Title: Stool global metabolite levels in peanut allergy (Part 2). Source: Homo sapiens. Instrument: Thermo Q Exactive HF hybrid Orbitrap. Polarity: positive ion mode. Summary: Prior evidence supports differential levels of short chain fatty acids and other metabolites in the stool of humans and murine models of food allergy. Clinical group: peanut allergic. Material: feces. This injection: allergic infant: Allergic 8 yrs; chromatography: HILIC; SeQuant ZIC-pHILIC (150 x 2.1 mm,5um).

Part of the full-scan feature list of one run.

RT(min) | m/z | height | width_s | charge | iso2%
0.18 | 354.2859 | 1.9e5 | 12 | 1 | -
0.18 | 168.1233 | 1.8e5 | 9 | - | -
0.21 | 171.1495 | 6.4e5 | 26 | 1 | -
0.21 | 123.0559 | 1.7e5 | 18 | - | -
0.21 | 125.0715 | 1.4e5 | 11 | - | -
0.21 | 151.0969 | 1.4e5 | 12 | - | -
0.27 | 72.0816 | 6.4e5 | 144 | - | -
0.27 | 128.0711 | 2.2e5 | 25 | - | -
0.61 | 128.0712 | 1.4e5 | 50 | - | -
0.81 | 74.0608 | 2.1e5 | 69 | - | -
0.87 | 139.0183 | 1.6e5 | 42 | - | -
0.96 | 139.0183 | 1.7e5 | 5 | - | -
1.09 | 130.0868 | 1.1e5 | 47 | - | -
1.18 | 234.0774 | 1.2e5 | 31 | - | -
1.40 | 338.3423 | 1.4e5 | 15 | - | -
1.44 | 121.0653 | 1.1e5 | 44 | - | -
1.63 | 234.0777 | 1.2e5 | 21 | - | -
1.96 | 338.3424 | 1.5e5 | 7 | - | -
1.96 | 213.0988 | 1.1e5 | 55 | - | -
2.05 | 168.9463 | 6.2e5 | 131 | - | -
2.05 | 146.9806 | 5.7e5 | 140 | - | -
2.05 | 234.0775 | 1.7e5 | 30 | - | -
2.05 | 74.0608 | 1.7e5 | 40 | - | -
2.27 | 139.0182 | 2.8e5 | 93 | - | -
2.40 | 149.1175 | 7.3e5 | 134 | - | -
2.40 | 163.1331 | 5.9e5 | 140 | - | -
2.40 | 152.1284 | 5.0e5 | 112 | - | -
2.40 | 166.1442 | 2.4e5 | 72 | 1 | -
2.40 | 180.1598 | 2.0e5 | 117 | - | -
2.52 | 234.0775 | 3.2e5 | 7 | 1 | 3
2.54 | 171.1131 | 6.6e5 | 140 | 1 | -
2.66 | 279.2322 | 5.5e5 | 15 | 1 | -
2.66 | 672.5576 | 3.0e5 | 14 | - | -
2.66 | 590.5155 | 1.3e5 | 11 | - | -
2.66 | 430.3335 | 1.2e5 | 6 | - | -
2.68 | 416.3508 | 3.0e5 | 10 | 1 | -
2.68 | 354.2854 | 1.9e5 | 47 | - | -
2.68 | 670.5424 | 1.7e5 | 17 | 1 | -
2.68 | 592.4974 | 1.6e5 | 11 | - | -
2.68 | 355.2645 | 1.4e5 | 12 | - | -
2.68 | 575.4661 | 1.2e5 | 12 | - | -
2.68 | 648.5556 | 1.2e5 | 10 | - | -
2.68 | 414.3019 | 1.1e5 | 12 | - | -
2.71 | 484.3448 | 4.1e5 | 22 | 1 | -
2.71 | 317.2868 | 2.5e5 | 6 | - | -
2.71 | 674.5699 | 1.8e5 | 20 | 1 | -
2.71 | 618.5456 | 1.1e5 | 19 | - | -
2.71 | 147.0646 | 1.1e5 | 8 | - | -
2.71 | 503.3458 | 1.1e5 | 16 | - | -
2.74 | 418.3511 | 6.6e5 | 19 | 1 | -
2.74 | 484.3658 | 4.7e5 | 14 | 1 | -
2.74 | 444.3123 | 4.6e5 | 22 | - | -
2.74 | 404.2842 | 4.1e5 | 21 | - | -
2.74 | 494.3822 | 3.9e5 | 18 | 1 | -
2.74 | 91.0548 | 3.6e5 | 24 | - | -
2.74 | 388.4821 | 3.6e5 | 9 | - | -
2.74 | 357.2785 | 3.5e5 | 14 | 1 | -
2.74 | 95.0858 | 3.2e5 | 7 | - | -
2.74 | 584.5256 | 2.4e5 | 9 | - | -
2.74 | 391.2854 | 2.4e5 | 14 | - | -
2.74 | 402.3379 | 2.3e5 | 12 | - | -
2.74 | 673.5586 | 2.3e5 | 12 | - | -
2.74 | 147.0653 | 2.2e5 | 13 | - | -
2.74 | 456.3354 | 2.2e5 | 9 | - | -
2.74 | 437.4085 | 2.0e5 | 7 | - | -
2.74 | 382.3331 | 2.0e5 | 16 | - | -
2.74 | 430.3304 | 1.9e5 | 12 | - | -
2.74 | 437.4124 | 1.7e5 | 15 | - | -
2.74 | 241.1802 | 1.6e5 | 37 | - | -
2.74 | 77.9334 | 1.5e5 | 13 | - | -
2.78 | 401.2654 | 6.7e5 | 17 | - | -
2.78 | 259.1900 | 6.6e5 | 16 | - | -
2.78 | 166.0866 | 5.9e5 | 22 | - | -
2.78 | 758.6489 | 5.5e5 | 9 | 1 | -
2.78 | 71.0855 | 4.8e5 | 15 | - | -
2.78 | 484.3406 | 4.5e5 | 24 | 1 | -
2.78 | 121.1015 | 4.5e5 | 7 | - | -
2.78 | 369.2639 | 4.4e5 | 15 | - | -
2.78 | 504.3380 | 4.2e5 | 17 | - | -
2.78 | 279.2679 | 4.1e5 | 13 | 1 | -
2.78 | 440.3163 | 3.8e5 | 15 | - | -
2.78 | 396.3487 | 3.7e5 | 14 | - | -
2.78 | 396.4443 | 3.6e5 | 17 | - | -
2.78 | 400.2234 | 3.4e5 | 21 | - | -
2.78 | 480.3721 | 3.2e5 | 24 | - | -
2.78 | 354.2712 | 3.0e5 | 25 | - | -
2.78 | 463.3774 | 2.9e5 | 15 | - | -
2.78 | 245.2262 | 2.9e5 | 11 | - | -
2.78 | 177.1273 | 2.8e5 | 7 | - | -
2.78 | 336.3267 | 2.8e5 | 7 | - | -
2.78 | 389.3086 | 2.7e5 | 28 | - | -
2.78 | 83.0497 | 2.6e5 | 13 | - | -
2.78 | 506.2551 | 2.3e5 | 7 | - | -
2.78 | 678.5682 | 2.2e5 | 14 | 1 | -
2.78 | 409.3789 | 2.2e5 | 11 | - | -
2.78 | 414.3559 | 2.2e5 | 19 | - | -
2.78 | 129.0528 | 2.1e5 | 9 | - | -
2.78 | 342.3004 | 2.0e5 | 15 | - | -
2.78 | 511.3047 | 1.9e5 | 7 | - | -
2.78 | 402.3564 | 1.9e5 | 23 | - | -
2.78 | 456.3302 | 1.8e5 | 11 | - | -
2.78 | 503.3511 | 1.8e5 | 13 | - | -
2.78 | 402.3480 | 1.8e5 | 21 | - | -
2.78 | 81.0341 | 1.8e5 | 17 | - | -
2.78 | 165.0913 | 1.7e5 | 30 | - | -
2.78 | 400.2175 | 1.7e5 | 9 | - | -
2.78 | 409.2769 | 1.6e5 | 19 | - | -
2.78 | 401.3260 | 1.2e5 | 15 | - | -
2.78 | 398.6144 | 1.1e5 | 15 | - | -
2.81 | 451.3593 | 5.6e5 | 17 | - | -
2.81 | 351.2540 | 5.6e5 | 23 | - | -
2.81 | 393.2855 | 4.5e5 | 5 | - | -
2.81 | 352.3207 | 4.2e5 | 19 | - | -
2.81 | 388.2035 | 3.6e5 | 15 | - | -
2.81 | 247.2423 | 3.4e5 | 23 | - | -
2.81 | 338.2763 | 3.3e5 | 11 | - | -
2.81 | 425.3728 | 3.2e5 | 11 | - | -
2.81 | 438.3198 | 3.1e5 | 14 | - | -
2.81 | 371.1866 | 2.9e5 | 14 | - | -
2.81 | 135.1171 | 2.8e5 | 7 | - | -
2.81 | 300.3456 | 2.8e5 | 25 | 1 | -
2.81 | 387.2807 | 2.5e5 | 11 | - | -
2.81 | 370.3308 | 2.3e5 | 9 | - | -
2.81 | 394.3325 | 2.3e5 | 18 | - | -
2.81 | 367.3195 | 2.2e5 | 13 | - | -
2.81 | 327.3073 | 2.0e5 | 5 | - | -
2.81 | 495.3099 | 1.9e5 | 16 | - | -
2.81 | 520.3696 | 1.9e5 | 11 | - | -
2.84 | 308.2945 | 7.6e5 | 11 | 1 | -
2.84 | 376.3409 | 3.8e5 | 25 | - | -
2.84 | 375.3303 | 3.6e5 | 25 | - | -
2.84 | 452.3230 | 3.6e5 | 11 | - | -
2.84 | 484.3613 | 3.6e5 | 15 | 1 | -
2.84 | 287.2727 | 3.4e5 | 21 | - | -
2.84 | 360.3266 | 3.4e5 | 11 | - | -
2.84 | 340.2928 | 3.3e5 | 25 | - | -
2.84 | 438.3239 | 3.3e5 | 15 | - | -
2.84 | 111.0444 | 3.2e5 | 19 | - | -
2.84 | 369.3482 | 3.1e5 | 7 | - | -
2.84 | 426.2855 | 2.9e5 | 13 | - | -
2.84 | 287.2743 | 2.6e5 | 21 | - | -
2.84 | 348.2901 | 2.5e5 | 17 | - | -
2.84 | 281.2476 | 2.4e5 | 19 | - | -
2.84 | 396.4528 | 2.4e5 | 15 | - | -
2.84 | 283.2411 | 2.4e5 | 21 | - | -
2.84 | 413.3077 | 2.3e5 | 13 | - | -
2.84 | 191.1434 | 2.0e5 | 17 | - | -
2.84 | 387.2770 | 2.0e5 | 17 | - | -
2.84 | 265.2531 | 1.9e5 | 22 | - | -
2.84 | 384.7726 | 1.6e5 | 15 | 2 | -
2.84 | 396.5906 | 1.6e5 | 11 | - | -
2.87 | 382.3027 | 8.3e5 | 15 | - | -
2.87 | 368.2807 | 8.2e5 | 19 | 1 | -
2.87 | 461.3398 | 7.8e5 | 21 | 1 | -
2.87 | 426.3563 | 6.7e5 | 17 | 1 | -
2.87 | 380.3177 | 6.5e5 | 17 | 1 | -
2.87 | 439.3595 | 6.2e5 | 21 | - | -
2.87 | 377.2669 | 6.2e5 | 21 | 1 | -
2.87 | 305.2749 | 5.7e5 | 21 | - | -
2.87 | 359.3154 | 5.7e5 | 21 | - | -
2.87 | 495.3460 | 5.6e5 | 17 | - | -
2.87 | 412.3435 | 5.4e5 | 21 | 1 | -
2.87 | 293.2472 | 4.9e5 | 26 | 1 | -
2.87 | 401.3352 | 4.8e5 | 15 | - | -
2.87 | 495.3407 | 4.7e5 | 17 | - | -
2.87 | 376.3439 | 4.4e5 | 23 | - | -
2.87 | 261.2582 | 4.1e5 | 23 | - | -
2.87 | 422.3249 | 4.1e5 | 19 | - | -
2.87 | 118.0656 | 4.0e5 | 21 | - | -
2.87 | 91.0550 | 4.0e5 | 23 | - | -
2.87 | 297.2794 | 3.9e5 | 23 | - | -
2.87 | 135.1173 | 3.8e5 | 20 | - | -
2.87 | 510.3823 | 3.7e5 | 19 | - | -
2.87 | 502.3515 | 3.5e5 | 13 | - | -
2.87 | 410.2905 | 3.4e5 | 17 | - | -
2.87 | 397.2965 | 3.4e5 | 21 | - | -
2.87 | 470.3295 | 3.1e5 | 22 | - | -
2.87 | 283.2427 | 3.0e5 | 15 | - | -
2.87 | 320.2584 | 3.0e5 | 19 | - | -
2.87 | 440.3193 | 3.0e5 | 12 | - | -
2.87 | 352.2849 | 2.8e5 | 12 | - | -
2.87 | 487.3637 | 2.7e5 | 22 | - | -
2.87 | 378.3003 | 2.7e5 | 13 | - | -
2.87 | 69.0699 | 2.6e5 | 25 | - | -
2.87 | 359.2592 | 2.6e5 | 19 | - | -
2.87 | 419.3542 | 2.4e5 | 15 | - | -
2.87 | 402.2696 | 2.4e5 | 14 | - | -
2.87 | 385.3321 | 2.4e5 | 13 | - | -
2.87 | 402.3595 | 2.1e5 | 15 | - | -
2.87 | 375.2519 | 2.1e5 | 12 | - | -
2.87 | 460.3420 | 1.9e5 | 16 | - | -
2.87 | 71.0862 | 1.8e5 | 15 | - | -
2.87 | 458.3464 | 1.7e5 | 19 | - | -
2.90 | 371.2484 | 8.0e5 | 16 | 1 | -
2.90 | 424.3407 | 7.7e5 | 16 | 1 | -
2.90 | 377.2699 | 7.4e5 | 19 | 1 | -
2.90 | 354.3367 | 6.8e5 | 19 | 1 | -
2.90 | 351.2519 | 6.5e5 | 17 | - | -
2.90 | 293.2482 | 5.9e5 | 12 | 1 | -
2.90 | 121.1017 | 5.8e5 | 16 | - | -
2.90 | 333.2415 | 5.7e5 | 16 | - | -
2.90 | 366.3084 | 5.6e5 | 19 | - | -
2.90 | 520.3441 | 5.5e5 | 19 | - | -
2.90 | 288.2536 | 5.3e5 | 16 | - | -
2.90 | 412.3404 | 5.2e5 | 23 | 1 | -
2.90 | 380.3150 | 5.2e5 | 28 | 1 | -
2.90 | 118.0868 | 5.0e5 | 18 | - | -
2.90 | 295.2268 | 5.0e5 | 23 | - | -
2.90 | 279.2327 | 4.7e5 | 23 | - | -
2.90 | 249.2211 | 4.6e5 | 21 | - | -
2.90 | 95.0862 | 4.5e5 | 27 | - | -
2.90 | 273.2210 | 4.3e5 | 15 | - | -
2.90 | 219.2109 | 4.3e5 | 21 | - | -
2.90 | 418.3542 | 4.0e5 | 20 | - | -
2.90 | 315.2311 | 3.6e5 | 13 | - | -
2.90 | 181.1226 | 3.5e5 | 26 | - | -
2.90 | 510.3775 | 3.4e5 | 23 | - | -
2.90 | 359.2565 | 3.4e5 | 10 | - | -
2.90 | 291.2320 | 3.3e5 | 16 | - | -
2.90 | 340.2490 | 3.3e5 | 17 | - | -
2.90 | 259.2420 | 3.3e5 | 21 | - | -
2.90 | 345.2846 | 3.3e5 | 20 | - | -
2.90 | 231.2111 | 3.2e5 | 20 | - | -
2.90 | 314.2687 | 3.1e5 | 18 | - | -
2.90 | 393.2634 | 2.8e5 | 25 | - | -
2.90 | 330.2996 | 2.8e5 | 27 | - | -
2.90 | 431.3534 | 2.7e5 | 6 | - | -
2.90 | 67.0543 | 2.7e5 | 21 | - | -
2.90 | 109.1017 | 2.7e5 | 34 | - | -
2.90 | 349.2733 | 2.6e5 | 15 | - | -
2.90 | 81.0705 | 2.5e5 | 10 | - | -
2.90 | 480.3669 | 2.5e5 | 25 | - | -
2.90 | 149.1329 | 2.4e5 | 23 | - | -
2.90 | 90.0556 | 2.4e5 | 12 | - | -
2.90 | 354.2994 | 2.2e5 | 20 | - | -
2.90 | 93.0705 | 2.1e5 | 16 | - | -
2.90 | 340.2847 | 2.0e5 | 16 | - | -
2.90 | 435.3243 | 2.0e5 | 23 | - | -
2.90 | 131.0858 | 2.0e5 | 10 | - | -
2.90 | 405.2980 | 1.9e5 | 11 | - | -
2.90 | 445.3658 | 1.9e5 | 8 | - | -
2.93 | 308.2955 | 7.5e5 | 8 | 1 | -
2.93 | 359.3167 | 6.2e5 | 19 | 1 | -
2.93 | 459.3204 | 6.0e5 | 21 | 1 | -
2.93 | 283.2634 | 5.8e5 | 21 | - | -
2.93 | 424.3440 | 5.6e5 | 21 | 1 | -
2.93 | 333.2437 | 5.4e5 | 16 | - | -
2.93 | 310.2456 | 4.8e5 | 21 | - | -
2.93 | 267.2324 | 4.7e5 | 23 | - | -
2.93 | 271.2272 | 4.5e5 | 10 | - | -
2.93 | 279.2686 | 4.4e5 | 16 | - | -
2.93 | 406.2015 | 3.8e5 | 20 | - | -
2.93 | 330.2639 | 3.5e5 | 12 | - | -
2.93 | 306.2789 | 3.4e5 | 15 | - | -
2.93 | 105.0703 | 2.9e5 | 20 | - | -
2.93 | 233.2267 | 2.6e5 | 15 | - | -
2.93 | 367.3219 | 2.6e5 | 15 | - | -
2.93 | 349.2356 | 2.6e5 | 17 | - | -
2.93 | 354.3021 | 2.4e5 | 20 | - | -
2.93 | 390.3225 | 2.3e5 | 19 | - | -
2.93 | 469.2916 | 2.2e5 | 19 | - | -
2.93 | 324.2975 | 2.1e5 | 17 | - | -
2.93 | 161.1329 | 1.9e5 | 13 | - | -
2.93 | 466.3155 | 1.8e5 | 18 | - | -
2.93 | 280.2349 | 1.7e5 | 16 | - | -
2.93 | 303.3654 | 1.5e5 | 17 | - | -
2.93 | 326.2110 | 1.4e5 | 10 | - | -
2.97 | 346.2959 | 7.5e5 | 18 | 1 | -
2.97 | 477.3355 | 5.5e5 | 16 | 1 | -
2.97 | 477.3305 | 3.9e5 | 20 | - | -
2.97 | 324.2899 | 2.9e5 | 16 | - | -
2.97 | 235.1693 | 2.9e5 | 20 | - | -
2.97 | 330.3016 | 2.9e5 | 14 | - | -
2.97 | 478.3337 | 2.3e5 | 14 | - | -
2.97 | 493.3264 | 2.1e5 | 18 | - | -
2.97 | 307.2170 | 2.0e5 | 16 | - | -
2.97 | 270.2799 | 1.9e5 | 14 | - | -
2.97 | 470.3506 | 1.7e5 | 25 | - | -
2.97 | 295.1907 | 1.5e5 | 22 | - | -
2.97 | 393.2660 | 1.3e5 | 16 | - | -
2.97 | 453.3333 | 1.3e5 | 10 | - | -
2.97 | 428.3604 | 1.3e5 | 17 | - | -
3.00 | 468.3323 | 7.4e5 | 22 | 1 | -
3.00 | 358.3329 | 7.2e5 | 20 | 1 | -
3.00 | 243.1832 | 4.6e5 | 16 | 2 | -
3.00 | 371.2498 | 4.5e5 | 8 | - | -
3.00 | 454.3147 | 4.4e5 | 18 | 1 | -
3.00 | 272.2015 | 4.1e5 | 18 | - | -
3.00 | 423.3204 | 3.9e5 | 21 | - | -
3.00 | 312.1594 | 3.5e5 | 10 | - | -
3.00 | 272.2584 | 3.2e5 | 16 | - | -
3.00 | 116.0711 | 3.2e5 | 22 | - | -
3.00 | 317.2688 | 3.1e5 | 14 | - | -
3.00 | 448.3253 | 3.0e5 | 16 | - | -
3.00 | 282.2795 | 2.8e5 | 20 | - | -
3.00 | 407.3270 | 2.7e5 | 16 | - | -
3.00 | 316.1372 | 2.7e5 | 16 | - | -
3.00 | 422.3284 | 2.6e5 | 14 | - | -
3.00 | 269.2475 | 2.6e5 | 20 | - | -
3.00 | 312.2899 | 2.6e5 | 20 | - | -
3.00 | 332.3157 | 2.5e5 | 20 | - | -
3.00 | 116.0534 | 2.5e5 | 8 | - | -
3.00 | 373.3234 | 2.3e5 | 6 | - | -
3.00 | 446.3108 | 2.2e5 | 12 | - | -
3.00 | 427.3552 | 2.2e5 | 21 | - | -
3.00 | 286.2375 | 2.1e5 | 10 | - | -
3.00 | 385.3458 | 2.0e5 | 23 | - | -
3.00 | 267.1232 | 2.0e5 | 12 | - | -
3.00 | 382.2942 | 2.0e5 | 25 | - | -
3.00 | 433.3310 | 1.6e5 | 21 | - | -
3.00 | 460.3233 | 1.6e5 | 23 | - | -
3.00 | 95.0496 | 1.5e5 | 23 | - | -
3.00 | 432.3320 | 1.5e5 | 15 | - | -
3.00 | 217.1956 | 1.5e5 | 14 | - | -
3.00 | 384.2745 | 1.5e5 | 23 | - | -
3.00 | 256.2633 | 1.5e5 | 16 | - | -
3.00 | 258.2064 | 1.5e5 | 12 | - | -
3.00 | 175.1485 | 1.5e5 | 25 | - | -
3.00 | 402.2847 | 1.4e5 | 10 | - | -
3.00 | 145.1016 | 1.4e5 | 24 | - | -
3.00 | 498.3790 | 1.3e5 | 16 | - | -
3.03 | 423.3247 | 4.5e5 | 12 | 1 | -
3.03 | 223.0965 | 3.6e5 | 12 | - | -
3.03 | 384.3109 | 3.4e5 | 18 | 1 | -
3.03 | 232.1703 | 3.4e5 | 14 | - | -
3.03 | 332.2786 | 2.7e5 | 14 | - | -
3.03 | 337.2941 | 2.3e5 | 12 | - | -
3.03 | 315.2534 | 2.2e5 | 16 | - | -
3.03 | 392.2555 | 2.1e5 | 10 | - | -
3.03 | 760.4661 | 1.9e5 | 16 | - | -
3.03 | 468.3684 | 1.9e5 | 34 | - | -
3.03 | 442.3188 | 1.8e5 | 14 | - | -
3.03 | 332.3173 | 1.7e5 | 16 | - | -
3.03 | 315.2897 | 1.6e5 | 14 | - | -
3.03 | 121.0651 | 1.5e5 | 12 | - | -
3.03 | 382.3305 | 1.4e5 | 12 | - | -
3.03 | 217.1587 | 1.3e5 | 12 | - | -
3.07 | 421.3057 | 7.7e5 | 18 | - | -
3.07 | 288.1048 | 7.6e5 | 16 | 1 | -
3.07 | 316.2122 | 6.5e5 | 16 | - | -
3.07 | 313.2736 | 3.9e5 | 20 | - | -
3.07 | 195.1384 | 3.5e5 | 26 | - | -
3.07 | 347.2320 | 3.4e5 | 10 | - | -
3.07 | 406.2978 | 2.9e5 | 14 | - | -
3.07 | 315.2329 | 2.3e5 | 20 | - | -
3.07 | 177.0552 | 1.9e5 | 12 | - | -
3.07 | 373.2955 | 1.9e5 | 19 | - | -
3.07 | 277.2170 | 1.7e5 | 21 | - | -
3.07 | 235.1706 | 1.7e5 | 12 | - | -
3.07 | 302.2695 | 1.6e5 | 10 | - | -
3.07 | 313.2369 | 1.5e5 | 17 | - | -
3.07 | 333.1808 | 1.5e5 | 10 | - | -
3.07 | 482.3464 | 1.4e5 | 25 | - | -
3.07 | 717.4388 | 1.4e5 | 24 | - | -
3.07 | 293.2113 | 1.3e5 | 20 | - | -
3.07 | 403.2976 | 1.3e5 | 16 | - | -
3.07 | 143.1072 | 1.1e5 | 17 | - | -
3.10 | 468.3345 | 5.9e5 | 10 | - | -
3.10 | 347.2342 | 4.8e5 | 12 | - | -
3.10 | 256.1701 | 4.5e5 | 12 | - | -
3.10 | 406.2939 | 3.4e5 | 14 | - | -
3.10 | 437.3479 | 3.1e5 | 12 | - | -
3.10 | 738.4542 | 3.1e5 | 17 | 2 | -
3.10 | 694.9230 | 3.1e5 | 28 | - | -
3.10 | 496.3672 | 2.7e5 | 19 | - | -
3.10 | 243.1273 | 2.5e5 | 15 | - | -
3.10 | 312.1607 | 2.4e5 | 8 | - | -
3.10 | 264.1598 | 2.4e5 | 12 | - | -
3.10 | 406.3155 | 2.2e5 | 25 | - | -
3.10 | 444.3315 | 2.1e5 | 21 | - | -
3.10 | 444.3346 | 2.1e5 | 15 | - | -
3.10 | 782.9777 | 2.1e5 | 18 | - | -
3.10 | 223.1696 | 2.0e5 | 35 | - | -
3.10 | 206.0674 | 1.8e5 | 10 | - | -
3.10 | 290.1967 | 1.8e5 | 13 | - | -
3.10 | 230.1757 | 1.7e5 | 19 | - | -
3.10 | 442.3149 | 1.6e5 | 18 | - | -
3.10 | 337.2372 | 1.6e5 | 24 | - | -
3.10 | 295.1813 | 1.5e5 | 19 | - | -
3.10 | 278.1749 | 1.5e5 | 15 | - | -
3.10 | 349.2374 | 1.3e5 | 15 | - | -
3.10 | 404.3001 | 1.3e5 | 21 | - | -
3.10 | 570.3606 | 1.3e5 | 24 | - | -
3.10 | 465.2852 | 1.3e5 | 18 | - | -
3.10 | 482.3510 | 1.2e5 | 16 | - | -
3.13 | 650.3957 | 7.4e5 | 15 | 1 | -
3.13 | 496.3615 | 2.3e5 | 22 | - | -
3.13 | 431.3165 | 1.6e5 | 11 | - | -
3.13 | 804.4902 | 1.3e5 | 26 | - | -
3.13 | 339.2529 | 1.2e5 | 16 | - | -
3.16 | 229.1376 | 7.6e5 | 11 | - | -
3.16 | 199.1808 | 7.1e5 | 14 | - | -
3.16 | 320.1683 | 3.5e5 | 11 | - | -
3.16 | 258.1492 | 2.9e5 | 17 | - | -
3.16 | 716.9359 | 2.2e5 | 31 | - | -
3.16 | 421.2617 | 2.0e5 | 20 | - | -
3.16 | 351.1554 | 1.8e5 | 15 | - | -
3.16 | 824.4866 | 1.5e5 | 20 | - | -
3.16 | 288.1602 | 1.4e5 | 15 | - | -
3.16 | 527.6610 | 1.2e5 | 24 | - | -
